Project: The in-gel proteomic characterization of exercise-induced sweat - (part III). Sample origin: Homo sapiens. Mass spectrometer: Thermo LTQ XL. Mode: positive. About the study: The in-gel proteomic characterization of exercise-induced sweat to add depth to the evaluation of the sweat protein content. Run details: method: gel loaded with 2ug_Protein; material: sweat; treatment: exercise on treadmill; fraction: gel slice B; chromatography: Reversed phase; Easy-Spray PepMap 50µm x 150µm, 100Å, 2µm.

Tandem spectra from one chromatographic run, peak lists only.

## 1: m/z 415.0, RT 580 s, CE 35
up to 5%: 343.9,399.1 | 5 to 25%: 344.9 | over 60%: 326.9

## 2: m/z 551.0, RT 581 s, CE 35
5 to 25%: 413.0 | 25 to 60%: 306.2,321.0,322.0,436.1,461.0,508.9,519.1,532.6,534.2 | over 60%: 437.1,457.1,462.3,463.2

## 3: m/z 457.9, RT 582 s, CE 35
5 to 25%: 191.3,343.8,363.2,363.9,413.1,414.1,426.1,443.1,457.8 | 25 to 60%: 322.0,343.0,439.7,440.8 | over 60%: 158.9

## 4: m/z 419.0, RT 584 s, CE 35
up to 5%: 304.5,375.2,386.7 | 5 to 25%: 305.1,328.1,329.1,330.1,331.1,342.0,342.8,401.8 | 25 to 60%: 403.0 | over 60%: 324.9,401.0

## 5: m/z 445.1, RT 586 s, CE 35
up to 5%: 358.3,426.8 | 5 to 25%: 341.0 | over 60%: 429.0

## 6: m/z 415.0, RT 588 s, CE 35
up to 5%: 397.1,399.1 | 5 to 25%: 344.6 | over 60%: 327.0

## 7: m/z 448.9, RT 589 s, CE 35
5 to 25%: 158.9,280.9,333.5,334.3,335.1,343.4,352.8,353.9,354.9,386.8,391.2,433.1 | 25 to 60%: 431.2 | over 60%: 432.1

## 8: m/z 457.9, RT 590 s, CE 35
5 to 25%: 174.8,320.7,363.3,363.9,413.1,414.0,438.9,439.8,440.8,442.9,458.1 | 25 to 60%: 322.0,343.7 | over 60%: 158.9

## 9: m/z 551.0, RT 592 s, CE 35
5 to 25%: 322.6,414.8,454.9,456.6,507.0,509.8,526.2,531.8,534.2 | 25 to 60%: 461.4 | over 60%: 437.0,462.1,463.1,532.8

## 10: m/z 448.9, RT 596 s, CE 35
5 to 25%: 158.9,280.7,313.0,334.1,335.0,342.9,344.3,355.0,359.5,406.9,430.1,432.9 | 25 to 60%: 431.0 | over 60%: 432.0

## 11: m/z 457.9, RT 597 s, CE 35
up to 5%: 455.0 | 5 to 25%: 257.2,321.0,337.7,343.9,345.8,363.1,364.1,401.1,439.1,441.2 | 25 to 60%: 322.0 | over 60%: 159.0,440.3

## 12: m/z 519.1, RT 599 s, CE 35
up to 5%: 265.2,341.2,383.3,425.8,477.8,493.2 | 5 to 25%: 298.4,405.0,415.2,424.9,500.8,501.6 | 25 to 60%: 503.0 | over 60%: 281.1

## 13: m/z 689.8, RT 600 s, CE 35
5 to 25%: 440.0,499.3,503.9,527.0,644.9,662.0,671.7,689.8 | 25 to 60%: 543.2,576.0,654.8,672.8 | over 60%: 575.0,671.1

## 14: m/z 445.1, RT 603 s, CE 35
up to 5%: 331.0,427.0 | 5 to 25%: 341.1 | over 60%: 429.0

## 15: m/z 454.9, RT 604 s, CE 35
5 to 25%: 172.7,340.1,360.0,361.6,401.2,411.2,414.0,420.8,454.7 | 25 to 60%: 319.0,341.0,437.0 | over 60%: 361.0,436.2

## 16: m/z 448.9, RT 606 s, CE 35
5 to 25%: 158.6,281.0,312.9,317.5,332.3,342.2,344.2,391.1,433.0,448.9 | 25 to 60%: 334.8,354.6,430.9 | over 60%: 432.0

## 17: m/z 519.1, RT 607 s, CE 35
up to 5%: 298.3,299.1 | 5 to 25%: 341.2,404.5,405.2,415.0,422.7,424.8,445.0,446.3,501.0,501.9 | 25 to 60%: 503.0 | over 60%: 281.2

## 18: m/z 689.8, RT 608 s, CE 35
5 to 25%: 559.0 | 25 to 60%: 287.4,387.1,462.7,484.2,497.1,526.9,575.3,590.1,646.2,647.5,671.3 | over 60%: 576.0,672.9

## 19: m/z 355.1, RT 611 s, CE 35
up to 5%: 339.1 | 5 to 25%: 285.0 | over 60%: 267.0

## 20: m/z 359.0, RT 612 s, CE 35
up to 5%: 286.9,288.0,288.9,342.1,342.8 | 5 to 25%: 268.0,268.9,271.0,327.1 | 25 to 60%: 270.0 | over 60%: 341.0

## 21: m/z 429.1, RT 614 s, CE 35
up to 5%: 208.9,318.9,357.8 | 5 to 25%: 358.7 | over 60%: 341.0

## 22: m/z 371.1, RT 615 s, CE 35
up to 5%: 147.1,283.1 | over 60%: 355.0

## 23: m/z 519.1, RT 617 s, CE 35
up to 5%: 292.5,341.1,455.4,510.1 | 5 to 25%: 298.1,298.8,404.5,423.1,424.7,500.9,501.7,519.1 | 25 to 60%: 502.9 | over 60%: 281.2

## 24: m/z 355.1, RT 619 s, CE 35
up to 5%: 339.1 | 5 to 25%: 284.9 | over 60%: 267.0

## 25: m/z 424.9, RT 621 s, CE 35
up to 5%: 309.8,328.6,381.3,407.9 | 5 to 25%: 311.0,330.8,406.1,406.9 | over 60%: 159.0

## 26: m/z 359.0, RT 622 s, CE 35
up to 5%: 343.1 | 5 to 25%: 268.3,269.2,271.0,327.0,342.5,358.7 | 25 to 60%: 270.0 | over 60%: 341.1

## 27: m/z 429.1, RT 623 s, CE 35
up to 5%: 293.1 | 5 to 25%: 319.0,358.1,358.9 | over 60%: 341.0

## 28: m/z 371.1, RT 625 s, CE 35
up to 5%: 129.0 | over 60%: 355.1

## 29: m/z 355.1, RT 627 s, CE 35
up to 5%: 339.1 | 5 to 25%: 284.9 | over 60%: 267.0

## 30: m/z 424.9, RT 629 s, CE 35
up to 5%: 289.0,311.1 | 5 to 25%: 331.0,406.9 | over 60%: 158.9

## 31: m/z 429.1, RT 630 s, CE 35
5 to 25%: 319.0,358.5 | over 60%: 341.0

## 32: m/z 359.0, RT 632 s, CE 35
up to 5%: 287.0,287.8,288.9,342.0,343.0 | 5 to 25%: 268.1,269.1,271.0,327.1,358.8 | 25 to 60%: 270.0 | over 60%: 341.0

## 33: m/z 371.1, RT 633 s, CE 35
up to 5%: 129.0,146.9,259.1,282.1,283.0 | over 60%: 355.0

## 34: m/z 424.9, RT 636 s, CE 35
up to 5%: 311.1,392.8 | 5 to 25%: 331.0,406.4,407.0 | over 60%: 158.9

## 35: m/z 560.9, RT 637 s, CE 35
5 to 25%: 159.1,386.3,447.6,464.6,519.3,543.7,560.5 | 25 to 60%: 424.4,425.0,466.1,516.9 | over 60%: 446.7,466.9,542.8

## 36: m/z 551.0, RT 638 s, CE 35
5 to 25%: 404.3,436.0,454.8,457.1,493.7,532.3 | 25 to 60%: 306.0,415.2,437.0,461.0,463.1,533.1,534.0 | over 60%: 462.0

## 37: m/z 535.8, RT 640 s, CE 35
up to 5%: 281.1,308.2,424.2,490.0,520.8 | 5 to 25%: 440.9,442.0,517.0,518.0,519.0,520.1 | 25 to 60%: 421.1,439.6 | over 60%: 422.0

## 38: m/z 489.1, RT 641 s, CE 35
up to 5%: 375.0,394.9,418.6,469.9,472.1 | 5 to 25%: 471.0 | over 60%: 401.1

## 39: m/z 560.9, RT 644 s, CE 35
5 to 25%: 280.4,352.8,390.1,423.8,445.9,524.1 | 25 to 60%: 158.9,425.0,517.7,542.1,551.5 | over 60%: 447.1,467.0,542.9

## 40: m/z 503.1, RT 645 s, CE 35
up to 5%: 265.1,298.9,389.0,485.0 | 5 to 25%: 221.1,298.2,341.0 | 25 to 60%: 415.0 | over 60%: 281.1

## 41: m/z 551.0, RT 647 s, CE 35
25 to 60%: 322.7,414.8,437.2,457.1,461.3,462.1,463.1,509.1,524.7,532.3,534.2,543.0 | over 60%: 436.2,533.1

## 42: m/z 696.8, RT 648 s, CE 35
up to 5%: 404.5,405.1,581.9,582.9,602.9,620.0,628.4,651.6,668.6,679.7 | 5 to 25%: 678.7 | over 60%: 560.9

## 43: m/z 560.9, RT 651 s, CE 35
5 to 25%: 159.1,373.0,423.9,478.4,485.2,521.1,540.5,543.9 | 25 to 60%: 424.7,542.0,543.1 | over 60%: 446.2,447.0,466.8

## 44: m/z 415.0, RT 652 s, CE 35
up to 5%: 344.2,396.9 | 5 to 25%: 344.9,399.1 | over 60%: 326.9

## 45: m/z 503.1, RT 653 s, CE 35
up to 5%: 265.0,358.7,389.1,486.0 | 5 to 25%: 221.1,298.6,341.1 | 25 to 60%: 415.0 | over 60%: 281.1

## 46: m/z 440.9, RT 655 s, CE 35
up to 5%: 325.1,345.5,395.0,417.4 | 5 to 25%: 304.8,326.3,327.0,346.8,399.7,423.7,440.5 | 25 to 60%: 421.9,422.9 | over 60%: 158.9

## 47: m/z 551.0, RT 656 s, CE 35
5 to 25%: 333.4,390.2,499.4,509.8,520.2,534.5 | 25 to 60%: 305.8,436.8,457.1,461.3,463.2 | over 60%: 462.0,532.4,533.6

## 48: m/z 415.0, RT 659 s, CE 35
up to 5%: 396.9,399.1 | 5 to 25%: 344.8 | over 60%: 327.0

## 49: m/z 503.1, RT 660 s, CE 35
up to 5%: 265.1,297.8 | 5 to 25%: 221.1,298.6,341.1,415.1 | over 60%: 281.0

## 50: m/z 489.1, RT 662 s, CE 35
up to 5%: 395.1,471.8 | 5 to 25%: 375.1,470.7 | over 60%: 401.1

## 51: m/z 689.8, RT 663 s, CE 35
5 to 25%: 510.2,552.5,645.8 | 25 to 60%: 391.1,481.1,528.4,555.1,576.1,576.9,628.4,673.5 | over 60%: 553.8,637.0,672.7

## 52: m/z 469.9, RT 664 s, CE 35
5 to 25%: 159.0,273.9,284.5,328.9,428.7,434.8,455.4 | 25 to 60%: 335.2,355.8,376.9,453.8 | over 60%: 357.0,452.2,452.9

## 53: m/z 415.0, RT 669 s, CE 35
up to 5%: 396.8 | 5 to 25%: 344.6,399.0 | over 60%: 327.1

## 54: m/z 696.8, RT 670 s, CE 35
up to 5%: 583.0,678.8 | 5 to 25%: 679.6 | over 60%: 560.9

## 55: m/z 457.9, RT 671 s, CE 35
5 to 25%: 321.1,343.0,343.9,361.9,363.4,364.0,417.4,426.2,428.3,439.0,439.9 | 25 to 60%: 322.2,440.9 | over 60%: 158.9

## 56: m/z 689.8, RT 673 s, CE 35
5 to 25%: 320.3,397.6,421.2,424.0,554.2,555.1,561.5,614.7,625.1,656.5,672.4 | 25 to 60%: 575.9 | over 60%: 596.9,673.4

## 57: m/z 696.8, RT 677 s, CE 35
up to 5%: 582.1,583.0,602.8 | 5 to 25%: 678.4 | over 60%: 560.9

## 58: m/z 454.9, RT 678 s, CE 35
5 to 25%: 249.1,318.9,336.6,360.5,399.0,408.5,434.7,454.6 | 25 to 60%: 341.0,361.1,419.0,435.7,436.5 | over 60%: 437.1

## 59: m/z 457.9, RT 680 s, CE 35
5 to 25%: 156.1,321.2,322.1,361.4,362.2,363.1,378.3,381.8,457.9 | 25 to 60%: 344.0,363.9,439.7,441.0 | over 60%: 158.9

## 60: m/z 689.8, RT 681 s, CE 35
5 to 25%: 365.0,535.2,545.9,572.3,575.9,576.9,614.5,632.2,642.7,650.7,675.0,682.5 | 25 to 60%: 673.0 | over 60%: 596.9

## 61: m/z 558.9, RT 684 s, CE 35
5 to 25%: 424.3,430.4,445.9,463.9,488.1,529.0,537.2,541.8,544.1 | 25 to 60%: 159.1,446.9,543.1 | over 60%: 425.0,466.9

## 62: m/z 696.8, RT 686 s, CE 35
up to 5%: 679.1 | 5 to 25%: 583.0 | over 60%: 560.9

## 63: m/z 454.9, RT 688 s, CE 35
up to 5%: 320.0 | 5 to 25%: 317.6,318.9,340.9,368.9,374.2,378.7,398.8,419.0,432.3,437.8 | 25 to 60%: 361.0,436.1 | over 60%: 436.8

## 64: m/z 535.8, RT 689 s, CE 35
up to 5%: 398.9,441.9,447.2,477.8,503.1 | 5 to 25%: 517.8,518.9,520.0 | 25 to 60%: 439.7 | over 60%: 421.8

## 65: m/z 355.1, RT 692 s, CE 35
up to 5%: 284.4,339.2 | 5 to 25%: 285.0 | over 60%: 267.1

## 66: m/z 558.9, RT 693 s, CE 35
5 to 25%: 374.8,396.2,440.5,441.7,446.3,464.4,465.9,543.7 | 25 to 60%: 159.1,447.1,541.9,542.8 | over 60%: 425.0,466.9

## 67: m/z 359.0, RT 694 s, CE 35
up to 5%: 267.1,286.1,287.1,287.9,342.3,343.0,358.8 | 5 to 25%: 265.0,268.0,270.9,327.1 | 25 to 60%: 269.0,270.1 | over 60%: 341.0

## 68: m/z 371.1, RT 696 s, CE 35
up to 5%: 147.0,282.1,353.1 | over 60%: 355.1

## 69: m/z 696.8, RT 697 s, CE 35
5 to 25%: 560.3,582.8 | over 60%: 561.0

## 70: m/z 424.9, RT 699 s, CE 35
up to 5%: 310.9,330.3,405.8 | 5 to 25%: 331.1,406.9 | over 60%: 159.0

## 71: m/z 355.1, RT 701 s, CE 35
up to 5%: 339.2 | 5 to 25%: 284.9 | over 60%: 267.0

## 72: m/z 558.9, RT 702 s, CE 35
5 to 25%: 423.1,424.3,430.8,488.0,493.1,537.6,543.7 | 25 to 60%: 158.9,446.0,447.0,541.5 | over 60%: 425.0,466.8,542.8

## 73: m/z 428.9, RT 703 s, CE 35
up to 5%: 334.9,358.7 | 5 to 25%: 294.9,316.9,318.8,321.0,337.0,359.7,360.8,412.9 | 25 to 60%: 341.0,343.0 | over 60%: 159.0,342.0

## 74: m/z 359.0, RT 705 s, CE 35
up to 5%: 286.3,287.0,289.0,358.9 | 5 to 25%: 265.1,268.0,269.0,271.0,287.9,327.0,342.9 | 25 to 60%: 270.1 | over 60%: 341.0

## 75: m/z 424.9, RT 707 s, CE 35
up to 5%: 311.0 | 5 to 25%: 331.0,406.9 | over 60%: 159.0

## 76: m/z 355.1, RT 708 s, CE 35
up to 5%: 339.0 | 5 to 25%: 284.9 | over 60%: 267.0

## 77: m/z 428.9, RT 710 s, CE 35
up to 5%: 208.9,334.7 | 5 to 25%: 295.0,316.9,319.0,320.8,336.8,359.1,360.0,412.9 | 25 to 60%: 341.2,343.1 | over 60%: 159.0,342.1

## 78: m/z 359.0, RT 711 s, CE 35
up to 5%: 265.0,267.3,288.0,342.0,343.1,358.8 | 5 to 25%: 268.1,269.1,271.1,327.0 | 25 to 60%: 270.1 | over 60%: 341.0

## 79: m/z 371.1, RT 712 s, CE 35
up to 5%: 146.9,259.0,282.2,283.1,353.0 | over 60%: 355.0

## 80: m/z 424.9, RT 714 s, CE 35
up to 5%: 310.9,330.4,406.0 | 5 to 25%: 331.0,407.0 | over 60%: 158.9

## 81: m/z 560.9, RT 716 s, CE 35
5 to 25%: 375.9,417.0,446.0,466.1,483.2,519.9,537.4,544.0 | 25 to 60%: 159.0,447.0,541.8,542.9 | over 60%: 424.9,466.9

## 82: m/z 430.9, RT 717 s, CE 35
up to 5%: 208.9,318.8,320.3,334.9 | 5 to 25%: 294.9,316.9,321.0,336.9,341.0,359.7,412.9 | 25 to 60%: 343.0 | over 60%: 159.0,342.0

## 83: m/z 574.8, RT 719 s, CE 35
5 to 25%: 280.9,415.0,440.2,441.0,462.1,482.4,531.9,559.9 | 25 to 60%: 221.1,355.1,462.9,483.1,557.9 | over 60%: 559.0

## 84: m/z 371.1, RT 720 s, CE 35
up to 5%: 128.9,146.8,282.0,283.0 | 5 to 25%: 352.8,354.6 | over 60%: 355.3

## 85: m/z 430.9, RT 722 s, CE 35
up to 5%: 208.8,334.8,358.7,359.6 | 5 to 25%: 295.0,316.9,318.9,321.0,336.9,341.0,412.9 | 25 to 60%: 343.0 | over 60%: 159.0,342.0

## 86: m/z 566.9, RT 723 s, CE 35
up to 5%: 452.2,472.1,472.9,547.9,549.9,566.8 | 5 to 25%: 452.9,548.9 | over 60%: 431.0

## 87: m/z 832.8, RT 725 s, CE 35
up to 5%: 718.0,738.2,814.3 | 5 to 25%: 424.9,430.9,560.8,696.2,719.0,738.9 | over 60%: 696.9

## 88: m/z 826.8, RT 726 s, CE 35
up to 5%: 560.8,712.8,732.2,808.8 | 5 to 25%: 544.9,689.8,708.1,711.9,732.9 | over 60%: 690.9

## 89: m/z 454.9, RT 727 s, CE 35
up to 5%: 225.0,322.8,329.2 | 5 to 25%: 339.9,359.1,360.2,410.8,435.3,438.0,454.8 | 25 to 60%: 319.0,341.0,360.9 | over 60%: 436.9

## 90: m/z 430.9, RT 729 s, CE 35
up to 5%: 209.1,360.8,411.9 | 5 to 25%: 294.9,317.0,319.0,320.9,336.8,341.1,359.8,412.9 | 25 to 60%: 342.1,343.1 | over 60%: 159.0

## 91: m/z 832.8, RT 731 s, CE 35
up to 5%: 718.0,738.2,813.7,814.6 | 5 to 25%: 424.9,431.0,560.9,696.2,718.8,738.9 | over 60%: 696.9
